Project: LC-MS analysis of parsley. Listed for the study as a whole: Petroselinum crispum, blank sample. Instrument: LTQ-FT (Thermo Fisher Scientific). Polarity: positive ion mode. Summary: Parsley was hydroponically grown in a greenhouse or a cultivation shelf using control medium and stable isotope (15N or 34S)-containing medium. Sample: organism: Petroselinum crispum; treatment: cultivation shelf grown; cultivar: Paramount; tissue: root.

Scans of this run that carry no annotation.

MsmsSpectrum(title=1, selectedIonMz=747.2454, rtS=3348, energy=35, ms2=[(271.1530,100),(433.2581,45),(585.2589,8),(728.3773,5),(729.3649,8)])

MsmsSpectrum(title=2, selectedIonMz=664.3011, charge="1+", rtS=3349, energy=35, ms2=[(255.0282,10),(308.1509,9),(357.3063,14),(391.2927,7),(517.3846,13),(518.4232,6),(535.4122,100),(589.3500,9),(646.5121,4)])

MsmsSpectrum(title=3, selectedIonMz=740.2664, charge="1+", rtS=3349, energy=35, ms2=[(566.3615,8),(575.2458,5),(593.4031,26),(611.2911,22),(647.5287,5),(665.4138,13),(703.7438,4),(704.3891,27),(722.2332,100)])

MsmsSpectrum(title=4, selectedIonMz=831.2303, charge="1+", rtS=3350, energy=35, ms2=[(271.0864,100),(433.1569,6),(519.1527,92),(547.2861,6),(565.2662,8),(583.2322,11),(745.2690,5),(795.1569,6),(813.1834,27)])

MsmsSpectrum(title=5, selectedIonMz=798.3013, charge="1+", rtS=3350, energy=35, ms2=[(259.2068,7),(275.3214,4),(419.2944,4),(489.2560,6),(548.2584,4),(566.3727,11),(576.2249,17),(594.3936,21),(634.2831,5),(650.8264,10),(651.4702,72),(668.1926,17),(669.3027,68),(705.3154,6),(723.3150,12),(762.4291,11),(780.2975,100)])

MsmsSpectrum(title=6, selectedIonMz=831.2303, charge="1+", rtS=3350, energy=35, ms2=[(271.1101,100),(272.1460,79),(273.0346,11),(313.2532,4),(367.1718,4),(433.0707,6),(434.2449,5),(476.2781,5),(519.1976,52),(520.1906,84),(521.2744,21),(548.3238,8),(566.3210,13),(583.3507,6),(584.2109,16),(746.1155,7),(796.3636,6),(797.4200,4),(814.2708,38),(815.2708,12)])

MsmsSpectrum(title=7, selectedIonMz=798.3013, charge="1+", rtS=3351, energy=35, ms2=[(235.0519,5),(259.2919,9),(271.1342,15),(433.0756,7),(489.3671,5),(566.4142,14),(576.2431,21),(577.3434,18),(594.3464,19),(595.4141,13),(634.2641,8),(651.3509,100),(652.4545,73),(669.2877,73),(670.3212,60),(705.3355,6),(723.3367,19),(724.4360,10),(762.2872,11),(763.4783,10),(780.3446,92),(781.5041,78)])

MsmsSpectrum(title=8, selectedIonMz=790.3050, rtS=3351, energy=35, ms2=[(625.4006,13),(643.3538,19),(661.2051,8),(718.2579,5),(736.4053,4),(740.3974,5),(754.4487,21),(772.3726,100)])

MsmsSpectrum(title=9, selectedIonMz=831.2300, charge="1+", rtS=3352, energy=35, ms2=[(271.1122,100),(433.0718,5),(519.1836,90),(547.3816,7),(565.3616,7),(583.2850,13),(745.1329,4),(795.3116,6),(812.5679,5),(813.2772,26)])

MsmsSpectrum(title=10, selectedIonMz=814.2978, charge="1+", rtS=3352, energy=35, ms2=[(343.1648,7),(377.2211,5),(540.3106,5),(557.2155,6),(582.5688,5),(592.2812,13),(610.3815,17),(649.4822,17),(666.6411,10),(667.4956,68),(684.3783,14),(685.4244,100),(739.4271,7),(778.4973,7),(795.8256,13),(796.5070,93)])

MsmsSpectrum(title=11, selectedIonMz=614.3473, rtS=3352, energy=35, ms2=[(320.0883,15),(338.3176,27),(339.3389,18),(369.1556,11),(381.2598,36),(435.3469,8),(449.2950,18),(453.3875,8),(466.1733,14),(467.2812,48),(484.2812,100),(485.3998,61),(533.3423,9),(538.4512,45),(539.3361,21),(550.4083,11),(552.3400,7),(564.2294,19),(582.2417,10),(595.3807,52),(596.3109,82),(597.4687,7)])

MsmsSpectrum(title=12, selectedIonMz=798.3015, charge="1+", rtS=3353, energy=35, ms2=[(259.2396,9),(271.1502,6),(343.3290,5),(507.3326,5),(548.4865,6),(566.3011,7),(576.3318,19),(577.3837,9),(594.2606,23),(595.3234,8),(633.3210,5),(651.3885,100),(652.3760,39),(669.3474,74),(670.4771,28),(705.2411,5),(723.4143,10),(724.4871,6),(762.3933,16),(763.3967,7),(780.3961,94),(781.4521,41)])

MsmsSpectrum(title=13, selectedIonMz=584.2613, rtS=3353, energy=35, ms2=[(259.2541,14),(325.2912,7),(419.3879,6),(436.3611,6),(437.2980,79),(454.4836,4),(455.2278,11),(491.3181,17),(548.3614,10),(565.5206,14),(566.3425,100)])

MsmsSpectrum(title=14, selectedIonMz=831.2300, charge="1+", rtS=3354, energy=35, ms2=[(271.0934,100),(433.2289,8),(519.2747,88),(547.2719,8),(565.3239,8),(583.2458,13),(745.2725,4),(795.3491,5),(812.6182,5),(813.2955,27)])

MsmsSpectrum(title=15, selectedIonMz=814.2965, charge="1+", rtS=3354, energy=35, ms2=[(343.2386,5),(507.4601,4),(557.2751,5),(592.3349,10),(610.3756,17),(649.3276,8),(667.2646,72),(685.2859,100),(721.3656,6),(739.2911,9),(778.3069,12),(795.7183,7),(796.3949,73)])

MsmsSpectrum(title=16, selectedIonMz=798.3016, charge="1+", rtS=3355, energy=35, ms2=[(259.2794,7),(507.3331,5),(548.3270,4),(566.2933,8),(576.3351,18),(577.3326,7),(594.2732,20),(595.3293,7),(634.3833,5),(651.3668,100),(652.4479,33),(669.3489,72),(670.4555,29),(723.3356,14),(724.5302,5),(762.4477,13),(763.4017,4),(780.3345,97),(781.4428,38)])

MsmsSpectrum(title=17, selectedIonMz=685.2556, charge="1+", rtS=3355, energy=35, ms2=[(411.3306,8),(435.3445,13),(538.4285,11),(540.3243,11),(546.4496,4),(556.3093,100),(564.4359,13),(610.2578,5),(667.4177,21)])

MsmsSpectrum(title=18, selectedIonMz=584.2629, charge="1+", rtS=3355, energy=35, ms2=[(259.1682,9),(299.1822,4),(419.2284,6),(437.1858,58),(455.3809,9),(491.4250,9),(509.4318,4),(548.4474,4),(566.2650,100)])

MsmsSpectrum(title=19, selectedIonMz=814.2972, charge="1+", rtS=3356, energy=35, ms2=[(343.2248,6),(506.2258,4),(592.3931,15),(610.2026,23),(649.2498,10),(650.3578,5),(667.2852,72),(684.2557,5),(685.3274,100),(721.3458,4),(739.3882,14),(796.3732,79)])

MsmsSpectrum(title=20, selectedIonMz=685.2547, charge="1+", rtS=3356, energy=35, ms2=[(411.3942,8),(435.3510,16),(538.4175,9),(540.4122,9),(546.4024,7),(556.3007,100),(564.3682,14),(610.4202,4),(667.3693,22)])

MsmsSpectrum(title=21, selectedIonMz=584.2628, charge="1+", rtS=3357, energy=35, ms2=[(259.2750,8),(437.2332,49),(455.1595,9),(491.4239,8),(565.6884,15),(566.3708,100)])

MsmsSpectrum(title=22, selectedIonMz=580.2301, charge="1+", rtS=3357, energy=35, ms2=[(330.1730,5),(415.3127,11),(433.2310,100),(505.3045,8),(562.4391,6)])

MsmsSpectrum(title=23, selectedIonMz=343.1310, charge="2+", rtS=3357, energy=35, ms2=[(130.0324,24),(131.9940,13),(152.9990,64),(222.6697,16),(274.0504,18),(282.7587,34),(289.5873,12),(298.6364,51),(299.5100,23),(308.1485,25),(311.7453,14),(320.3545,27),(324.5343,20),(325.3023,83),(334.3799,93),(378.2336,15),(404.1794,11),(435.2845,12),(444.0348,100),(533.2216,20),(556.3908,22),(564.2985,13)])

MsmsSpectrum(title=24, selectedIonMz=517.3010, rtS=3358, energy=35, ms2=[(356.3752,4),(371.2821,5),(388.3506,100),(499.4028,7),(500.4433,14)])

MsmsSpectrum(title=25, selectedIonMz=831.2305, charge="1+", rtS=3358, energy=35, ms2=[(271.1107,100),(272.1721,13),(433.1760,8),(519.2047,86),(520.1712,16),(565.2768,7),(583.2137,9),(745.1692,5),(813.2467,21),(814.2776,6)])

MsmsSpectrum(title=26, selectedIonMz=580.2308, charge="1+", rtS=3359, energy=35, ms2=[(330.1626,5),(415.2697,11),(433.2617,100),(505.3010,8),(562.2849,6)])

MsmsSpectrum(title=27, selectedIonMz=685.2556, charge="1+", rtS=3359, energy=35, ms2=[(411.3449,8),(435.2078,22),(538.3849,15),(540.3522,15),(546.4367,6),(556.2611,100),(564.2839,14),(610.3139,6),(641.4019,7),(667.4130,24)])

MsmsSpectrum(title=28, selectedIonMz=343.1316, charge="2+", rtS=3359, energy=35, ms2=[(129.9894,29),(131.9325,17),(153.0124,63),(222.5759,14),(274.0011,24),(282.6862,36),(289.7101,17),(298.6653,58),(299.7135,16),(308.2786,20),(311.5136,19),(320.2292,31),(324.4599,24),(325.3124,90),(334.1318,60),(334.8053,39),(378.2293,17),(435.2513,21),(444.0294,100),(533.1859,19),(540.2380,12),(556.1842,30)])

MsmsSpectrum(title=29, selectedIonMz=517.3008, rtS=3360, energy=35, ms2=[(356.3240,4),(371.2971,4),(388.3328,100),(499.3265,6),(500.4724,14)])

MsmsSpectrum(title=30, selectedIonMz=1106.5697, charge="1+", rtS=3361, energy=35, ms2=[(455.3015,50),(521.1287,30),(704.6218,93),(757.1791,33),(907.8530,22),(924.0466,70),(927.5044,24),(959.6305,84),(991.8767,38),(1061.9604,46),(1088.4363,100),(1089.6429,24)])

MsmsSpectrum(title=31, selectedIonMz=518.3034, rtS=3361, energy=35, ms2=[(356.2924,6),(388.3284,100),(389.4519,39),(499.5454,8),(500.4327,16),(501.4434,7)])

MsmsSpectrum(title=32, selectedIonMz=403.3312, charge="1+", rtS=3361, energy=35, ms2=[(176.0432,35),(188.0949,100),(190.1441,17),(208.2329,4),(229.2623,7),(284.2904,11),(326.3273,98),(344.3124,28),(385.3452,25)])

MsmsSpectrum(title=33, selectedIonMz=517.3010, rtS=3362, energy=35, ms2=[(371.3913,4),(388.3277,100),(499.3856,7),(500.3968,15)])

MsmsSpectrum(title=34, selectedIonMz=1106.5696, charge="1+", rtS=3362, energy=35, ms2=[(444.0875,40),(631.4414,100),(718.3213,61),(784.4525,68),(810.4868,29),(1044.4940,22),(1061.8315,71),(1076.8423,62),(1088.5205,20)])

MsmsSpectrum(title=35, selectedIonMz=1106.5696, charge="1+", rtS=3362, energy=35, ms2=[(641.5134,18),(643.3706,34),(659.4502,24),(801.2023,20),(864.6868,58),(884.0042,15),(927.7039,10),(944.4510,15),(956.2297,12),(976.2471,63),(1027.6879,15),(1059.5945,12),(1077.7859,21),(1085.0386,100)])

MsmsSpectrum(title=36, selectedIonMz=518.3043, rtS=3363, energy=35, ms2=[(371.3360,4),(388.3713,100),(389.3716,39),(499.3986,6),(500.4011,18),(501.3384,6)])

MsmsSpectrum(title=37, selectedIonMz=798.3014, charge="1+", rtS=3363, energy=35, ms2=[(259.1964,5),(549.4053,5),(567.3472,8),(576.4576,5),(577.3950,16),(578.4603,8),(595.2833,18),(596.2732,7),(634.4293,6),(635.3885,7),(651.5345,22),(652.4092,88),(653.3805,43),(669.5115,16),(670.4316,64),(671.3275,25),(706.4711,6),(724.2693,15),(725.4569,5),(763.4055,12),(781.3881,100),(782.4210,43)])

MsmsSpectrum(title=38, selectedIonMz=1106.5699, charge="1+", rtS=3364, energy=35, ms2=[(476.3555,53),(558.5096,40),(600.4872,38),(672.3550,65),(701.5273,38),(804.6548,15),(976.4395,72),(999.2654,21),(1027.2314,68),(1046.7439,30),(1076.4282,100),(1088.7400,94)])

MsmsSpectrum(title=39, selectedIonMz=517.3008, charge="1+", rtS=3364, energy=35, ms2=[(388.3707,100),(389.3824,26),(499.3928,6),(500.3702,16),(501.4531,5)])

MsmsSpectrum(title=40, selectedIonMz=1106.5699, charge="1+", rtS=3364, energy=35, ms2=[(634.7549,23),(661.4344,16),(742.2118,24),(796.1876,13),(862.6298,46),(987.6392,21),(1021.9697,13),(1027.4285,14),(1047.4727,13),(1063.4084,33),(1071.5162,40),(1073.2412,100),(1088.7051,22),(1089.4048,65),(1095.3413,96)])

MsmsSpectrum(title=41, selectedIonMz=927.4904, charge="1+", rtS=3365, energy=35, ms2=[(384.1203,9),(427.6542,10),(454.3478,11),(488.5812,13),(540.1502,9),(620.3142,14),(633.2346,19),(634.1000,11),(652.3958,10),(654.4850,9),(668.2463,8),(692.6168,9),(736.5670,9),(779.5432,79),(780.4727,45),(797.3306,27),(798.3433,21),(834.4675,10),(852.0314,12),(899.5775,9),(908.6129,58),(909.5703,100)])

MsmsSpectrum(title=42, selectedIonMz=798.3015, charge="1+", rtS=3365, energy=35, ms2=[(259.2283,7),(508.3971,5),(549.4235,6),(567.4096,7),(577.3878,14),(578.4489,9),(594.4717,7),(595.3716,17),(596.3690,10),(634.4285,6),(651.5410,27),(652.3697,77),(653.3742,57),(669.4401,12),(670.3458,63),(671.3520,40),(724.3688,12),(725.3121,6),(763.3735,12),(764.4891,8),(781.3384,100),(782.4009,59)])

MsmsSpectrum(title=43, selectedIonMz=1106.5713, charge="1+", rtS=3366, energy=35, ms2=[(793.1961,52),(837.5511,35),(848.3512,66),(883.4075,26),(887.8643,100),(889.2527,77),(910.2802,89),(959.2147,28),(975.4689,51),(1061.0623,17),(1089.6616,19)])

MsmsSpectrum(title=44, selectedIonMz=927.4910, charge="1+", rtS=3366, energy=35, ms2=[(311.1836,13),(327.2276,18),(418.3876,19),(437.2714,16),(633.2335,12),(704.6016,17),(710.5428,20),(722.7468,15),(745.6441,13),(751.3083,12),(752.3300,18),(761.4667,19),(779.5340,100),(780.3138,94),(797.3879,15),(798.3485,14),(804.9454,12),(846.3283,12),(884.7451,18),(891.2653,20),(908.5470,52),(909.4846,84)])

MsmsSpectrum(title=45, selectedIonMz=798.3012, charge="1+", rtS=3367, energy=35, ms2=[(567.3697,6),(577.3721,13),(578.3824,6),(583.4340,5),(594.3853,6),(595.3079,13),(596.2606,7),(634.3511,5),(651.5314,20),(652.4040,72),(653.3852,39),(669.5258,16),(670.4016,49),(671.3279,24),(706.3156,5),(724.3573,12),(725.4568,5),(763.3773,12),(764.4932,5),(781.3235,100),(782.4319,44)])

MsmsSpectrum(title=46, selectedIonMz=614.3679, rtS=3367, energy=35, ms2=[(382.2499,6),(435.4171,13),(441.2279,6),(449.4072,19),(453.4119,7),(467.2143,29),(484.3699,18),(485.2926,19),(493.6851,5),(523.3085,5),(525.2576,6),(539.4695,9),(553.0828,6),(564.4301,38),(565.6515,5),(567.9733,17),(578.2890,8),(582.0995,18),(595.3185,26),(596.3530,100),(597.4133,7),(604.9819,5)])

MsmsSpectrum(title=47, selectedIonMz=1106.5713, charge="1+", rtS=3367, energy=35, ms2=[(345.3584,22),(657.7724,34),(716.7111,31),(742.4200,16),(781.0880,100),(856.1929,19),(910.4882,21),(976.5714,34),(982.5089,96),(1002.5813,49),(1010.1553,15),(1015.7161,10),(1054.6056,16),(1060.7802,29),(1063.2472,36),(1078.6206,8),(1089.6067,42)])

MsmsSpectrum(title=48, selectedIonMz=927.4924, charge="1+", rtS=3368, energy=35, ms2=[(497.1569,18),(587.5686,22),(618.4703,18),(620.5270,21),(626.7327,19),(676.4258,22),(688.1242,30),(704.4133,19),(731.5942,17),(749.7369,16),(752.3726,52),(762.6755,51),(779.5431,58),(780.3136,100),(797.5422,25),(798.5169,19),(841.0314,17),(881.3758,24),(883.9581,26),(908.6625,99),(909.6413,59),(914.5463,41)])

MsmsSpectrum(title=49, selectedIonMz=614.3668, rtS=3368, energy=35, ms2=[(339.3790,5),(350.1132,4),(435.2900,6),(443.2819,5),(449.4246,9),(453.1895,7),(467.2091,53),(484.4412,21),(485.2850,16),(533.4815,5),(538.4628,8),(539.4749,12),(549.8080,5),(553.8469,8),(564.3946,25),(568.2994,6),(578.1149,16),(582.4807,14),(595.4694,47),(596.3641,100),(598.8014,9),(600.4830,13)])

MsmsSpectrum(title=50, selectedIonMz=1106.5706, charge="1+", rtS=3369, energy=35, ms2=[(584.3226,19),(603.6198,12),(813.6459,30),(857.3208,19),(896.0919,20),(979.4993,45),(1046.5964,39),(1062.8799,28),(1078.4200,13),(1092.4930,100)])

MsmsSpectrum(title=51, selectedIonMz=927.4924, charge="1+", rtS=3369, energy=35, ms2=[(454.2188,23),(461.2371,23),(496.1688,39),(512.1407,27),(541.4569,30),(633.9192,54),(639.6618,24),(763.8605,66),(780.5090,53),(781.6160,26),(782.5132,24),(798.3884,26),(800.1813,32),(823.2867,25),(831.3911,23),(848.0857,23),(852.4593,42),(882.4890,28),(904.7008,35),(909.6560,75),(910.4888,100),(911.3594,28)])

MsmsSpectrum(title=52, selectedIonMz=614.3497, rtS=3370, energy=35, ms2=[(307.3362,7),(395.3583,5),(435.3164,19),(449.4344,15),(453.3160,12),(466.2889,5),(467.3298,56),(468.5068,5),(484.3990,17),(485.2551,8),(492.2781,7),(538.3681,10),(539.5061,7),(555.6133,5),(564.3449,48),(578.3196,6),(581.6407,7),(582.4538,11),(584.0952,6),(595.2824,37),(596.4017,100),(597.3212,6)])

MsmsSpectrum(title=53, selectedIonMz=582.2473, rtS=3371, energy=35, ms2=[(274.0598,4),(275.2584,5),(409.1935,13),(416.3019,7),(417.2787,8),(427.2945,29),(428.2642,8),(433.2180,22),(434.2493,100),(435.2715,54),(452.4064,6),(453.2583,19),(506.1174,5),(507.4086,19),(545.2953,5),(563.3082,8),(564.3441,54)])

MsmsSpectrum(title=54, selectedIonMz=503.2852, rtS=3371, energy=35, ms2=[(356.4161,7),(371.3393,6),(374.3896,9),(388.4251,42),(408.3444,6),(427.3952,4),(436.3129,15),(437.3377,8),(440.3002,6),(453.3385,7),(454.4734,15),(459.3948,32),(471.4494,19),(485.3618,72),(486.4431,100)])

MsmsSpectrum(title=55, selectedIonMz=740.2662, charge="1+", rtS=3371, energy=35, ms2=[(341.1963,43),(342.1846,10),(433.1727,16),(508.2422,6),(575.3746,5),(576.4101,4),(593.3685,70),(594.3785,47),(611.3541,100),(612.3124,40),(665.2888,12),(666.3966,9),(704.3361,6),(705.3605,6),(722.3936,92),(723.4584,66)])

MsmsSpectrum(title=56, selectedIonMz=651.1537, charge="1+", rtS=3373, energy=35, ms2=[(271.0918,100),(433.1652,5),(519.1478,58),(565.2026,6),(632.4240,6)])

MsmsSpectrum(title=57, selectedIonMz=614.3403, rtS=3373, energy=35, ms2=[(435.3005,20),(449.2203,14),(466.8143,7),(467.4233,51),(484.1261,7),(485.2450,19),(522.7717,13),(526.0178,9),(533.1376,8),(539.2562,7),(551.3448,6),(553.4208,9),(563.7725,6),(564.4583,45),(576.2855,6),(577.9653,19),(581.6643,11),(582.4373,16),(593.7982,7),(595.1953,37),(596.3254,100),(604.9888,6)])

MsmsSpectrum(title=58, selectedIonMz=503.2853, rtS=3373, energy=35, ms2=[(339.3230,5),(356.2775,8),(371.3496,5),(374.4522,5),(382.3390,6),(388.4366,41),(391.3314,5),(408.2597,11),(419.3282,7),(436.3522,20),(437.4361,5),(440.3444,8),(453.3677,6),(454.4060,22),(459.3680,42),(468.3596,6),(469.4766,4),(471.3135,20),(485.3791,71),(486.3736,100)])

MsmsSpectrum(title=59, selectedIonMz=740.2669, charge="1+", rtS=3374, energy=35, ms2=[(341.1517,23),(342.2564,5),(433.2824,6),(434.3187,6),(508.2863,4),(593.3227,49),(594.4183,27),(611.3274,76),(612.3828,44),(665.4318,11),(666.3132,8),(722.4180,100),(723.3699,79)])

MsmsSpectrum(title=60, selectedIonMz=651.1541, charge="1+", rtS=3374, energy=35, ms2=[(271.0790,100),(433.2244,5),(519.1833,58),(565.2376,5)])

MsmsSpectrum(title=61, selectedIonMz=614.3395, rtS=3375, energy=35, ms2=[(435.1674,12),(449.0928,10),(453.1068,11),(459.2784,7),(466.3586,7),(467.3937,80),(484.1713,7),(485.4083,26),(535.5195,7),(539.2725,7),(542.5948,17),(543.4587,8),(563.6812,23),(564.5053,64),(569.0535,8),(569.9567,9),(578.7728,7),(582.3149,20),(595.4540,73),(596.3873,100),(598.2268,6),(605.4532,6)])

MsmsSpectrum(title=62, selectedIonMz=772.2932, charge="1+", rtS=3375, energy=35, ms2=[(447.2171,5),(465.3321,4),(525.1418,4),(575.3182,4),(593.2891,4),(607.4706,10),(611.2742,5),(625.3077,21),(643.2853,13),(697.2769,5),(718.4141,10),(722.3358,12),(736.3376,17),(740.4399,29),(753.7006,10),(754.3406,100)])

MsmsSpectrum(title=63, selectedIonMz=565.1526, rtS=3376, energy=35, ms2=[(271.1077,100),(403.2371,4),(433.2513,50),(435.2672,8),(504.4398,6),(546.5504,10),(547.5049,10)])
